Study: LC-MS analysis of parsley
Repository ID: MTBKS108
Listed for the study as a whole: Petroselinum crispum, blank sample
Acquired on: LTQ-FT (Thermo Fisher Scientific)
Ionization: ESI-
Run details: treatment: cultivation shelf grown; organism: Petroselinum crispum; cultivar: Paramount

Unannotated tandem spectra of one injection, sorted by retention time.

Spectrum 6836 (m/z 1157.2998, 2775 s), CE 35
strong (>30%): 563.2843 934.9408
medium (5-30%): 890.3923 976.2391 863.5125 833.3531 1011.2659 1041.7990 869.2450 1138.2212 1100.1943 1124.2756 948.6957 797.2528 1135.4370 1113.3876
weak (<5%): 803.6208

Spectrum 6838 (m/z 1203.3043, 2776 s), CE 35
strong (>30%): 750.3898 1117.3220 1140.5844 1004.0211 1183.3962 765.5658 563.2449
medium (5-30%): 1170.4583 828.2437 1164.5215 507.2808 960.8602 1116.5598 645.5253 815.8534 1182.2959 1158.3225

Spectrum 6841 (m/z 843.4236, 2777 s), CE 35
strong (>30%): 825.6028 667.4296 665.4900
medium (5-30%): 505.5040 824.7779 781.5832 813.4828 812.2928 807.6802 343.2223 763.6281
weak (<5%): 681.5841 799.5660

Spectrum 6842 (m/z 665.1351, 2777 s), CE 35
strong (>30%): 489.4579 647.4633
medium (5-30%): 503.3753 646.7026 621.6191 603.4638 507.5092 488.4472 619.3021 629.3096 605.5528 623.1074 586.8080 284.2272 620.9193 296.9122 632.1881 524.4317
weak (<5%): 634.6033 650.5201 593.4664 590.7620 521.2286 217.0755 527.5311

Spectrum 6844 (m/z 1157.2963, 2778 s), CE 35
strong (>30%): 1113.5476 563.2560 1139.2070
medium (5-30%): 1071.0555 819.3730 828.5345 1067.3274 1093.0732 1112.2703 646.1023 1062.1697 1120.5150 1115.2023 725.4101 948.3624
weak (<5%): 724.0349

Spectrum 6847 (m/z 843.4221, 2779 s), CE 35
strong (>30%): 825.5136 667.4998
medium (5-30%): 665.5338 505.3803 824.6474 813.5483 763.6640 343.3583
weak (<5%): 781.1890 681.5201

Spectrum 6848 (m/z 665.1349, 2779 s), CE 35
strong (>30%): 489.4535 647.2743 646.4178
medium (5-30%): 629.2767 621.0895 503.3937 632.3895 488.4143 456.5207 605.3286 299.2253 535.1620 524.4490 533.4965 373.1350 506.3347 475.4032 575.6415 633.4118 577.4155 587.3016 593.0172
weak (<5%): 630.4547 406.1443 493.5303 526.4588 508.5358 285.0527 553.4097 522.5961

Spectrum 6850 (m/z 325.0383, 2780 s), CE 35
strong (>30%): 245.0712

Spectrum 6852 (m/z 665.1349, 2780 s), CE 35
strong (>30%): 489.3709 647.3734 646.3452
medium (5-30%): 629.3028 533.2552 488.4267 621.2582 623.2448 524.4532 299.1576 487.5709 506.5326 535.3541 587.2330 603.4749 405.2460 602.4192 273.1418 605.5721 637.2435 632.2739 575.4255 503.8317 633.4087 611.4107 604.5348
weak (<5%): 622.0412 507.3255 471.3919 403.2033 453.3270

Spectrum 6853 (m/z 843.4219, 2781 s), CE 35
strong (>30%): 825.5120 667.3911
medium (5-30%): 665.6326 824.8068 505.4370 781.3764 807.4384 783.5836
weak (<5%): 664.8611 813.6330

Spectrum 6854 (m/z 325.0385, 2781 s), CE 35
strong (>30%): 245.1102

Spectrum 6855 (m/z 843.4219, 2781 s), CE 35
strong (>30%): 825.4653 826.4887 667.5311
medium (5-30%): 665.4977 505.3752 666.7237 781.4818 668.5942 813.5533 807.4283 506.4546 763.5811
weak (<5%): 808.5168 783.4026 782.3757

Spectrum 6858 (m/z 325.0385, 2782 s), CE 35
strong (>30%): 245.0906

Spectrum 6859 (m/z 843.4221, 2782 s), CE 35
strong (>30%): 825.5206 667.4686
medium (5-30%): 826.5091 505.3942 665.4615 666.4804 668.4505 813.5956
weak (<5%): 807.4891 781.6650 763.5967

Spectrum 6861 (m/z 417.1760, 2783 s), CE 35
strong (>30%): 389.2371 402.0921 285.1781 399.3341 196.9383
medium (5-30%): 390.0736 252.8840 261.8751 323.0690 385.2524 297.2522 295.0135 290.1298

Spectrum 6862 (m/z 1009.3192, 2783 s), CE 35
strong (>30%): 593.1674 965.3185
medium (5-30%): 594.1921 833.3585 832.4851 964.4994
weak (<5%): 973.3745 299.0941 971.3153

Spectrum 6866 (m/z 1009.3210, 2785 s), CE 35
strong (>30%): 593.2076
medium (5-30%): 965.2559 833.2344 299.0753 973.1965 594.1774
weak (<5%): 964.3157

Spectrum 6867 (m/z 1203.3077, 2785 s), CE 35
strong (>30%): 1158.2970 1143.0232 1117.3779 871.5981 915.5874 896.2324 1184.2584 657.2231 561.1841
medium (5-30%): 911.3879 337.1666 627.5490

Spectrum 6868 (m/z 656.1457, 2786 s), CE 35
strong (>30%): 593.2263

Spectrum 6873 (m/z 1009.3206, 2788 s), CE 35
strong (>30%): 593.2142
medium (5-30%): 965.0007 299.1817
weak (<5%): 833.3531

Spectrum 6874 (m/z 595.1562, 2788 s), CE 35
strong (>30%): 300.0962 299.1497
medium (5-30%): 301.2084 284.1545 285.1234 342.1113

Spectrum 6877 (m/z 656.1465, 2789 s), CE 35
strong (>30%): 593.2177

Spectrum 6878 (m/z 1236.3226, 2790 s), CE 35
strong (>30%): 642.3739 422.9597 1192.5723 641.6807 923.2509 1073.2039
medium (5-30%): 1214.1401 1106.3357 1155.6333 469.3969 1191.4126 1204.2454 793.3736 657.2041

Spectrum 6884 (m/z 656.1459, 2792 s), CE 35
strong (>30%): 593.2749
weak (<5%): 637.5046

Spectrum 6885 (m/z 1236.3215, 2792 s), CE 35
strong (>30%): 642.0641
medium (5-30%): 431.3602 1157.0295 761.3364 837.3491 1081.0485 1198.5026 1173.5735 1016.5226 1218.7351
weak (<5%): 1217.3152 597.3429 600.4595

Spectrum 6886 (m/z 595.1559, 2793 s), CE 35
strong (>30%): 300.1135 299.1673
medium (5-30%): 301.1137 285.0836 284.0782
weak (<5%): 342.0436

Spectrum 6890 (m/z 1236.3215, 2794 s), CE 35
strong (>30%): 1191.5897 1199.6804 642.3431 1171.8164 1128.4639
medium (5-30%): 1104.2256 643.4464 649.4301 1008.3492 1218.2468 593.0764 1117.7388 697.0758 476.4378 1206.3083 1059.4153 1203.5071
weak (<5%): 453.4635

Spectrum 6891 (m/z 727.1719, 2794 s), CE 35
strong (>30%): 505.5104 546.6843 625.0128 664.3406 569.4495 684.6113 400.3278 691.4719 516.4634 463.0244
medium (5-30%): 583.6691 672.6247 245.2384 680.9630 547.4931 708.3214 399.3353

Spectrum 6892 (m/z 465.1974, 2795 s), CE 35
strong (>30%): 419.2072
medium (5-30%): 311.0002
weak (<5%): 293.2300

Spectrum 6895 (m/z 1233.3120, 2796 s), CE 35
strong (>30%): 638.5827 649.3171 397.0127 1105.5049
medium (5-30%): 631.2944 546.0369 800.1067 933.6603 830.0233 1212.6521 801.0659
weak (<5%): 1145.1187

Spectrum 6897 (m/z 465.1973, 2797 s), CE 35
strong (>30%): 419.1019
medium (5-30%): 311.0571

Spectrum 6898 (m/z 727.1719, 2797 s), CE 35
strong (>30%): 343.4106 493.1188 667.6268 551.6182 709.2007 666.5743 550.6633
medium (5-30%): 637.5140 297.0716 495.5001 583.4306 391.2966 673.5800 703.7855 565.6658 708.3435 357.3380 683.6274

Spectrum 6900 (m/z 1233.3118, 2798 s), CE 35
strong (>30%): 1213.0057 932.3195 753.5304 1214.0454 637.1954 617.5128 1215.6968
medium (5-30%): 843.2261 1053.2932 508.3083 1192.8942

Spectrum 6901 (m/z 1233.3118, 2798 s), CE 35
strong (>30%): 1214.0183 1027.4725 1051.3663 1201.6100 1058.4225 770.1102 1216.2209
medium (5-30%): 1023.5894 638.5665

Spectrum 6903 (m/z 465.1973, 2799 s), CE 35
strong (>30%): 419.1068
medium (5-30%): 310.9917 220.9748

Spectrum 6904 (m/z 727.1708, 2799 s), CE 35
strong (>30%): 666.5704 637.1318 708.4998 403.3925 667.7290 655.1882 694.2982 683.6022
medium (5-30%): 416.0468 665.6340 648.3633 550.3113 451.4202 295.0849 684.4352 531.6369 355.2953 685.4417 556.7939 436.3214

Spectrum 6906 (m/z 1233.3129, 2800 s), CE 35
strong (>30%): 617.1716 933.5466 1112.0532 694.4095 1215.2823 1061.3491 900.5875
medium (5-30%): 562.7689

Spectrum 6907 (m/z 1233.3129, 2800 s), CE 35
strong (>30%): 932.1715 1057.7494 415.2092 1114.7726 936.5167 1213.8196
medium (5-30%): 831.4271 933.3446 772.1312 1003.4062 1216.5830 644.0673
weak (<5%): 1099.2756

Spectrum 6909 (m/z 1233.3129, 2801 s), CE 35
strong (>30%): 1190.6211 642.7715 553.6598 847.6738 1105.0884 440.3640 937.0304
medium (5-30%): 1040.1288 599.4160 1058.1853 1090.7012 640.2145 499.8016 1136.6681 523.3373

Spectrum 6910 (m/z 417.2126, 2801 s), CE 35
strong (>30%): 371.2206
